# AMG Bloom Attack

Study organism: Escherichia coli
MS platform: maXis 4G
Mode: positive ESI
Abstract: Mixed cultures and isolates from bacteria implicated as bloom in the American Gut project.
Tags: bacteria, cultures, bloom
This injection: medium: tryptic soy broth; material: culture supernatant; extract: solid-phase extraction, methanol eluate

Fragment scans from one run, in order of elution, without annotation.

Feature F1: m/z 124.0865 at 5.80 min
(124.088,999);(106.072,203);(84.961,170);(105.070,76)

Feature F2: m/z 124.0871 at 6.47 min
(124.085,999);(106.072,104);(83.061,102);(79.051,65);(82.954,35);(116.975,35);(80.055,31);(105.033,27)

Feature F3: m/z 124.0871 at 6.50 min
(124.088,999);(106.072,75);(116.978,69);(107.076,56);(93.957,40)

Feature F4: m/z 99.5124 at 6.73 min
(97.010,999);(88.005,430);(89.005,139);(88.027,112)

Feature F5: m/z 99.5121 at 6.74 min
(97.010,999);(96.009,75);(84.949,58)

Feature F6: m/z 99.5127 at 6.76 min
(97.009,999);(88.007,128);(98.003,97)

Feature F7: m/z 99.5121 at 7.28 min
(97.010,999);(99.513,343);(88.004,252);(98.006,102);(97.514,98)

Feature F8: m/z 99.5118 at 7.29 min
(97.008,999);(87.999,141);(98.010,94);(89.002,75);(92.941,57)

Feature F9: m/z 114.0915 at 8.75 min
(114.093,999);(108.011,243);(100.008,211);(99.002,151);(81.995,142);(90.000,96);(92.949,55)

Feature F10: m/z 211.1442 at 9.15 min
(211.147,999);(86.096,250);(168.078,237);(116.953,138);(119.050,108);(154.068,90);(152.076,60)

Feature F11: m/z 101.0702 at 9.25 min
(101.069,999);(98.005,160)

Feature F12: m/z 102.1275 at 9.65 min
(102.128,999);(75.947,61)

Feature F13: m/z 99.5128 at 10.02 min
(97.010,999);(88.003,431);(98.007,80)

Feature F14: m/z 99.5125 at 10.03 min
(97.009,999);(88.004,324);(98.008,94);(96.010,88);(89.003,58);(78.998,43);(87.004,41)

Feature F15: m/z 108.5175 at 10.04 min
(96.009,999);(87.004,734);(97.010,172);(105.014,133);(95.012,126);(106.015,97);(86.006,77);(99.013,64);(78.000,59);(98.013,50);(88.006,49)

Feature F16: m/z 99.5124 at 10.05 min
(97.010,999);(87.003,428);(96.009,322);(88.005,312);(98.007,155);(90.947,62)

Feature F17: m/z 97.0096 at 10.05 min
(87.003,999);(97.010,245);(85.005,69)

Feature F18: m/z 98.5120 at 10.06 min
(96.009,999);(87.005,894);(97.009,214)

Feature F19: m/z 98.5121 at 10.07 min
(96.009,999);(87.004,870);(97.009,107);(86.007,63);(90.946,43)

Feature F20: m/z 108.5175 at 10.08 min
(96.009,999);(87.004,992);(78.000,154);(86.007,101);(105.013,99);(95.012,91);(97.009,47)

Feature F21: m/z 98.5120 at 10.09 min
(96.010,999);(87.004,939);(97.011,115);(86.004,60);(90.948,56)

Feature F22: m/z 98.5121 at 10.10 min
(96.009,999);(87.004,807);(86.008,78);(90.948,59);(97.009,46);(77.999,41)

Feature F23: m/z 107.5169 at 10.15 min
(86.006,999);(87.004,642);(95.010,624);(96.008,458);(98.013,178);(105.016,178);(88.865,166);(106.012,119);(88.932,107);(88.957,77)

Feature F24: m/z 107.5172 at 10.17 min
(87.003,999);(95.012,964);(96.010,896);(86.006,546);(104.035,172);(96.085,157);(81.035,123);(105.014,118);(88.933,59)

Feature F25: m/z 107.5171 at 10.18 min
(95.010,999);(96.009,651);(86.008,442);(87.004,235);(105.013,149);(88.931,103);(85.970,101);(98.013,65);(99.945,55);(104.014,55)

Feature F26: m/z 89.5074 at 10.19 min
(87.004,999);(77.999,70);(86.006,51)

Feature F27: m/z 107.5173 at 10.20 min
(86.007,999);(87.004,792);(96.009,769);(95.011,284);(104.017,265);(93.021,207);(86.879,102);(98.012,96);(90.947,80);(78.000,77);(96.118,61);(97.954,51)

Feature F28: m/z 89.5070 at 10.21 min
(87.004,999);(86.006,57);(77.999,50)

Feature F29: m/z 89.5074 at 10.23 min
(87.004,999);(77.999,72);(86.007,54)

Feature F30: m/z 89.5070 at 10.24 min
(87.004,999);(77.998,68)

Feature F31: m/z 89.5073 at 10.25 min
(87.004,999);(77.999,81)

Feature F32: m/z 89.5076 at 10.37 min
(87.004,999);(86.005,58);(77.998,56)

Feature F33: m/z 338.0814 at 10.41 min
(315.061,999);(331.122,368);(271.077,346);(269.067,263);(317.078,228);(226.894,193);(253.020,180);(153.067,175);(267.101,171);(314.062,171);(315.021,166);(239.177,162);(185.994,153);(205.968,153);(287.093,149);(294.880,149);(303.120,149);(290.785,145)

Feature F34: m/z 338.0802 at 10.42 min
(315.069,999);(271.074,348);(283.040,148);(314.863,140);(313.871,125);(319.877,125);(331.113,125);(295.857,121);(177.012,110);(179.125,110);(259.849,106);(313.056,106);(143.975,102);(317.037,102);(84.956,98);(287.041,98);(221.040,91);(285.000,91)

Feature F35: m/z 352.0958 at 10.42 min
(329.079,999);(281.062,260);(257.990,240);(295.361,211);(311.072,206);(162.976,201);(327.085,201);(285.076,181);(217.976,176);(312.821,176);(325.378,171);(341.333,171);(349.092,162);(170.010,157);(283.089,157);(160.942,147);(239.029,147);(350.100,142)

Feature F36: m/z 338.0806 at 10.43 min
(315.064,999);(271.084,383);(317.100,295);(84.957,207);(242.995,189);(331.106,185);(274.854,176);(289.879,172);(295.110,158);(167.128,150);(205.969,150);(176.001,141);(278.023,141);(197.122,123);(240.051,123);(267.054,123);(280.848,123);(331.135,123)

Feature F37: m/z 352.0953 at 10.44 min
(329.079,999);(199.003,166);(311.966,144);(219.007,128);(172.011,125);(301.039,125);(290.045,112);(116.990,109);(290.874,106);(253.911,99);(327.042,96);(209.120,93);(125.071,90);(125.894,90);(135.057,90);(176.981,90);(328.083,90);(121.077,86)

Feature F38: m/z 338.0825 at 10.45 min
(315.066,999);(331.116,436);(88.957,195);(271.073,191);(268.852,186);(315.004,173);(180.117,164);(295.829,164);(179.109,159);(154.124,145);(218.870,145);(274.876,145);(313.097,145);(318.113,145);(261.946,141);(295.876,141);(254.839,136);(258.995,136)

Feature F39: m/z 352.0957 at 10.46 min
(329.081,999);(117.963,208);(193.135,208);(283.071,163);(301.044,152);(311.852,149);(330.084,149);(266.258,145);(311.065,141);(239.989,137);(255.050,137);(331.085,130);(153.972,123);(283.099,123);(328.086,123);(313.055,119);(181.140,115);(200.973,115)

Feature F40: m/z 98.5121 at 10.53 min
(96.009,999);(87.004,460);(90.944,126);(77.996,115);(86.006,64)

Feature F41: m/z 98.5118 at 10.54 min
(96.009,999);(87.004,320);(77.999,75);(97.012,59);(95.015,50);(81.940,41)

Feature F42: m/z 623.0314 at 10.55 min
(623.032,999);(245.937,992);(247.934,752);(540.007,621);(243.944,521);(331.951,506);(455.995,464);(477.985,464);(476.001,459);(246.923,447);(267.944,371);(289.943,315);(287.948,283);(393.974,283);(349.957,257);(265.944,254);(182.965,217);(413.974,215)

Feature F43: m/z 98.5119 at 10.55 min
(96.009,999);(87.004,595);(95.881,202);(95.014,135);(78.001,128);(89.936,120);(87.098,71)

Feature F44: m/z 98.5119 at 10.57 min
(87.004,999);(96.010,583);(95.015,84)

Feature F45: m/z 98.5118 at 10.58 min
(96.010,999);(87.003,624);(90.944,92);(80.043,77);(88.950,70)

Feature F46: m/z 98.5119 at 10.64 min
(96.008,999);(87.004,519);(88.005,187);(80.975,103);(96.999,77);(90.950,52)

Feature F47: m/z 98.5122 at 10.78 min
(96.010,999);(98.512,356);(87.506,107);(78.000,85)

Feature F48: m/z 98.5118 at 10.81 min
(87.003,999);(96.009,498);(90.948,173);(78.000,129);(89.932,93)

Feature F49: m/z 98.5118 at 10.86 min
(87.004,999);(96.011,281);(98.512,105)

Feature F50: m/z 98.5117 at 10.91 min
(87.005,999);(96.008,642)

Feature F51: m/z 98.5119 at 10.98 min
(87.004,999);(96.008,256);(90.948,107);(86.004,92)

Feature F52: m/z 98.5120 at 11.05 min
(87.004,999);(96.010,726);(97.009,100)

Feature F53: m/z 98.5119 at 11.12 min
(87.003,999);(96.009,541);(86.922,52);(87.103,52)

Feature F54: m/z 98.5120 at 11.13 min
(87.004,999);(96.010,558);(95.009,100);(93.861,90);(90.950,84)

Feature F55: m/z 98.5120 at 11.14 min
(87.004,999);(96.008,354);(76.497,89);(95.510,86);(96.508,86);(98.511,86);(90.947,79);(85.521,76);(76.648,52)

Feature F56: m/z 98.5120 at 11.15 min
(87.004,999);(96.009,522);(77.999,89);(96.091,58);(96.117,51)

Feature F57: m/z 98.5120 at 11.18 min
(96.007,999);(87.004,492);(77.998,180);(95.010,142)

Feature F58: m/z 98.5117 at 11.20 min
(87.004,999);(96.007,441);(90.956,160);(95.010,139);(81.937,63)

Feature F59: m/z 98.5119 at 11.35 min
(96.008,999);(87.006,365);(95.013,92)

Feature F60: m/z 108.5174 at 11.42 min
(96.009,999);(87.003,736);(98.018,56);(105.015,48);(94.011,43);(106.960,43)

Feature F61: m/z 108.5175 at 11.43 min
(96.009,999);(87.003,841);(86.005,198);(99.007,64);(97.992,58);(80.042,42)

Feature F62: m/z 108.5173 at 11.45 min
(96.009,999);(87.004,996);(95.011,341);(105.015,303);(106.014,152);(78.002,141);(95.938,119);(85.005,95);(86.008,84);(90.896,65);(98.015,51);(99.947,46)

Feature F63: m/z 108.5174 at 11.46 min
(87.005,999);(96.010,955);(105.012,310);(78.002,210);(86.006,153);(88.005,99);(104.015,69);(104.990,60);(87.085,58);(90.902,49)

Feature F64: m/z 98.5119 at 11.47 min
(87.004,999);(96.006,288);(86.982,161);(95.012,101);(97.008,97);(90.942,71);(95.991,45)

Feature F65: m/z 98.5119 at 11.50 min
(87.004,999);(96.009,346);(97.009,176);(86.012,130);(77.003,113);(95.011,87)

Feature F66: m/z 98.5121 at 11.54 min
(96.008,999);(87.004,742);(97.007,189)

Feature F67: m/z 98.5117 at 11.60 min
(87.004,999);(96.009,373);(96.027,175);(81.035,112)

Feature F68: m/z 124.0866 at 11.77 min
(124.085,999);(106.074,137);(113.961,42);(79.046,40)

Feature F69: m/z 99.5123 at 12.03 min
(97.010,999);(88.005,212);(89.005,92);(98.006,61);(96.009,53)

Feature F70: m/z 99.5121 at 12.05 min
(97.010,999);(88.005,462);(98.006,202);(88.998,86);(96.009,58)

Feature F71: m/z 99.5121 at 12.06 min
(97.010,999);(88.007,147);(98.010,68);(78.998,60);(74.938,44)

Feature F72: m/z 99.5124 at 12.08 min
(97.010,999);(88.005,222);(98.009,188);(89.004,113);(87.003,77);(78.997,48)

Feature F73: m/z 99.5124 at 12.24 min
(97.009,999);(96.012,293);(87.004,168);(88.005,96);(87.986,48)

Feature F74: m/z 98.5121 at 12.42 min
(87.004,999);(96.008,611);(90.046,66)
